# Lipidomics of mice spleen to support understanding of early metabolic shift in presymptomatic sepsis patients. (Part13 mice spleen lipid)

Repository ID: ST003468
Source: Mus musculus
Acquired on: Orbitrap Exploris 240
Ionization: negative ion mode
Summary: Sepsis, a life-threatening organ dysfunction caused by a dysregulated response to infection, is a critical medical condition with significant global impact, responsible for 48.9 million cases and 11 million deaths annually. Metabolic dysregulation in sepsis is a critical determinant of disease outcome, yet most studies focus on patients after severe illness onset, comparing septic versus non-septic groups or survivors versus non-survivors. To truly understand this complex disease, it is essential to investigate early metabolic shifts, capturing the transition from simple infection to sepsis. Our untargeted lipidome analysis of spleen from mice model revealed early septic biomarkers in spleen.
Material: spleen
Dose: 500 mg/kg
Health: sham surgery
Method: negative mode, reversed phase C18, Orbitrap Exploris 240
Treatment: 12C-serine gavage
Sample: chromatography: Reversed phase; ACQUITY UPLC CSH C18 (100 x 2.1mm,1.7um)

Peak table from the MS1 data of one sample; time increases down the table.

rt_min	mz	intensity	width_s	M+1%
8.00	1095.099	1.6e5	13	-
8.00	1075.105	1.0e5	4	-
8.01	1093.103	4.1e5	13	-
8.01	1038.129	3.0e5	6	-
8.01	791.541	2.2e5	8	-
8.01	953.129	1.7e5	4	77
8.01	1077.106	1.3e5	9	-
8.01	997.193	1.3e5	11	-
8.01	1048.157	1.2e5	5	-
8.01	1075.177	1.1e5	6	-
8.01	1087.128	1.0e5	10	76
8.02	288.936	2.7e5	79	-
8.02	440.888	2.4e5	10	-
8.02	1090.181	1.9e5	10	79
8.02	994.202	1.7e5	11	-
8.02	1038.078	1.6e5	7	-
8.02	502.859	1.5e5	9	-
8.03	304.914	7.3e5	80	-
8.03	579.070	4.2e5	7	47
8.03	1071.179	3.3e5	10	-
8.03	201.071	1.6e5	10	-
8.03	985.212	1.4e5	8	84
8.03	638.833	1.1e5	7	-
8.04	836.581	7.0e5	9	50
8.04	224.027	6.5e5	7	-
8.04	225.025	4.5e5	8	-
8.04	1091.105	4.5e5	13	-
8.04	1065.213	3.0e5	12	100
8.04	995.123	2.7e5	9	80
8.04	998.122	1.8e5	9	-
8.04	1012.230	1.7e5	7	54
8.04	729.177	1.5e5	7	63
8.04	508.876	1.5e5	14	-
8.04	227.492	1.4e5	9	-
8.04	1085.131	1.2e5	13	-
8.04	570.846	1.1e5	14	-
8.04	952.434	1.0e5	7	-
8.05	241.056	7.7e5	8	-
8.05	1068.066	6.2e5	10	70
8.05	203.087	6.1e5	16	-
8.05	1055.091	3.8e5	10	-
8.05	1101.133	3.0e5	13	-
8.05	1066.067	2.8e5	10	89
8.05	669.119	2.8e5	8	-
8.05	1028.097	2.7e5	12	-
8.05	976.231	2.6e5	9	-
8.05	203.074	2.2e5	6	-
8.05	1054.094	2.1e5	7	-
8.05	1058.100	2.0e5	6	-
8.05	1118.137	2.0e5	8	58
8.05	1110.106	1.8e5	13	57
8.05	1108.109	1.8e5	10	-
8.05	993.200	1.6e5	12	-
8.05	1076.104	1.5e5	15	-
8.05	867.185	1.5e5	7	78
8.05	1089.183	1.5e5	9	-
8.05	977.130	1.5e5	14	-
8.05	955.126	1.4e5	15	-
8.05	509.118	1.4e5	8	-
8.05	1064.127	1.3e5	14	95
8.05	1067.135	1.0e5	11	-
8.06	507.121	4.0e5	8	-
8.06	741.160	2.8e5	7	75
8.06	1055.154	2.2e5	14	-
8.06	671.119	2.0e5	4	-
8.06	1103.132	1.7e5	14	-
8.06	434.872	1.2e5	59	-
8.06	1040.195	1.0e5	7	-
8.07	1027.194	4.1e5	10	43
8.07	997.123	2.4e5	8	-
8.07	1005.151	2.2e5	9	70
8.07	670.120	2.1e5	7	-
8.07	581.068	1.9e5	6	-
8.07	999.121	1.2e5	9	-
8.07	248.900	1.1e5	61	-
8.08	832.510	7.1e5	12	50
8.08	1092.104	6.3e5	12	-
8.08	1100.133	3.3e5	8	-
8.08	1039.129	3.2e5	11	-
8.08	1094.100	3.0e5	12	-
8.08	1063.228	2.7e5	12	-
8.08	1063.124	2.6e5	7	-
8.08	995.198	2.6e5	10	88
8.08	508.122	2.2e5	6	-
8.08	1049.159	2.0e5	9	-
8.08	900.497	2.0e5	12	70
8.08	848.543	1.2e5	10	-
8.08	1042.193	1.1e5	4	-
8.08	1079.108	1.1e5	13	-
8.10	1046.117	6.2e5	13	45
8.10	1037.088	5.0e5	12	-
8.10	1064.225	3.0e5	10	-
8.10	1109.110	1.4e5	11	-
8.10	1132.149	1.1e5	4	-
8.10	1031.162	1.0e5	8	-
8.11	1102.132	2.9e5	12	-
8.11	1072.178	2.6e5	11	104
8.11	976.131	2.2e5	11	-
8.11	968.096	2.2e5	12	66
8.11	862.489	1.3e5	8	-
8.12	894.480	4.6e5	12	42
8.12	962.468	3.2e5	10	50
8.12	966.102	2.3e5	10	-
8.12	800.612	1.7e5	9	-
8.12	1120.137	1.5e5	10	-
8.12	978.130	1.4e5	16	-
8.12	822.480	1.4e5	12	-
8.12	1030.456	1.3e5	10	-
8.12	1092.426	1.1e5	10	-
8.12	1033.020	1.1e5	9	-
8.13	1104.131	1.3e5	12	-
8.13	840.575	1.1e5	13	-
8.14	653.087	2.4e5	9	62
8.14	671.099	1.7e5	8	-
8.14	750.134	1.7e5	9	-
8.14	378.918	1.5e5	20	-
8.14	294.885	1.3e5	20	-
8.15	787.575	1.7e5	9	43
8.15	811.126	1.0e5	6	76
8.15	848.485	1.0e5	14	84
8.16	927.074	4.3e5	6	41
8.16	892.171	3.3e5	8	-
8.16	927.562	3.0e5	8	59
8.16	930.111	2.1e5	6	57
8.16	203.082	2.1e5	12	-
8.16	958.055	2.0e5	6	77
8.16	920.081	1.7e5	5	52
8.16	995.549	1.6e5	10	-
8.16	908.149	1.6e5	7	-
8.16	970.088	1.5e5	9	-
8.16	849.561	1.4e5	6	-
8.16	365.884	1.2e5	37	-
8.17	865.591	5.3e5	9	53
8.17	860.185	3.4e5	8	79
8.17	933.579	1.8e5	8	-
8.17	372.901	1.6e5	76	-
8.17	672.101	1.4e5	7	-
8.17	745.050	1.4e5	6	-
8.17	227.495	1.1e5	6	-
8.18	736.549	1.8e5	9	-
8.18	982.088	1.8e5	8	88
8.18	962.051	1.6e5	6	-
8.18	594.123	1.3e5	18	-
8.18	818.546	1.2e5	11	-
8.18	984.546	1.1e5	8	-
8.19	926.074	8.2e5	7	-
8.19	862.596	7.7e5	10	57
8.19	796.597	3.8e5	10	-
8.19	859.185	3.5e5	8	-
8.19	850.481	1.2e5	7	-
8.19	717.517	1.1e5	5	-
8.19	993.169	1.0e5	5	-
8.19	321.904	1.0e5	58	-
8.21	912.453	1.4e5	8	-
8.21	930.584	9.9e4	6	-
8.23	782.494	3.2e5	10	61
8.23	845.476	1.3e5	10	-
8.24	521.082	8.3e5	7	43
8.24	790.539	4.9e5	14	-
8.24	958.533	1.3e5	11	71
8.24	1147.093	1.0e5	6	-
8.25	879.194	3.5e5	7	87
8.25	897.565	1.4e5	11	-
8.25	607.328	1.2e5	52	-
8.26	597.099	1.2e5	7	-
8.27	1132.136	1.0e5	6	104
8.28	844.471	2.2e5	14	-
8.28	421.226	1.7e5	14	-
8.28	757.191	1.7e5	7	75
8.28	830.474	1.4e5	9	-
8.28	860.492	1.2e5	8	58
8.29	876.470	7.6e5	9	44
8.29	944.457	4.7e5	9	47
8.29	636.278	4.2e5	7	25
8.29	804.470	2.3e5	9	44
8.29	595.099	2.2e5	7	56
8.29	794.170	2.2e5	7	-
8.29	1006.427	1.8e5	9	46
8.29	1085.127	1.6e5	9	103
8.29	445.084	1.6e5	8	-
8.29	866.458	1.4e5	9	54
8.29	908.486	1.3e5	7	48
8.29	891.435	1.2e5	10	-
8.29	892.441	1.1e5	7	74
8.30	902.114	3.4e5	8	58
8.30	882.487	3.2e5	9	58
8.30	795.166	2.6e5	7	65
8.30	793.169	2.4e5	8	-
8.30	820.188	2.3e5	8	74
8.30	831.484	1.5e5	9	-
8.30	1005.425	1.1e5	9	-
8.30	1494.033	1.1e5	5	85
8.30	616.224	9.9e4	48	-
8.31	892.085	3.0e5	11	63
8.31	1074.416	1.2e5	10	76
8.32	937.181	2.4e5	7	95
8.32	491.359	1.4e5	15	43
8.34	494.106	2.4e5	30	-
8.34	1012.444	1.5e5	10	-
8.34	950.475	1.0e5	8	-
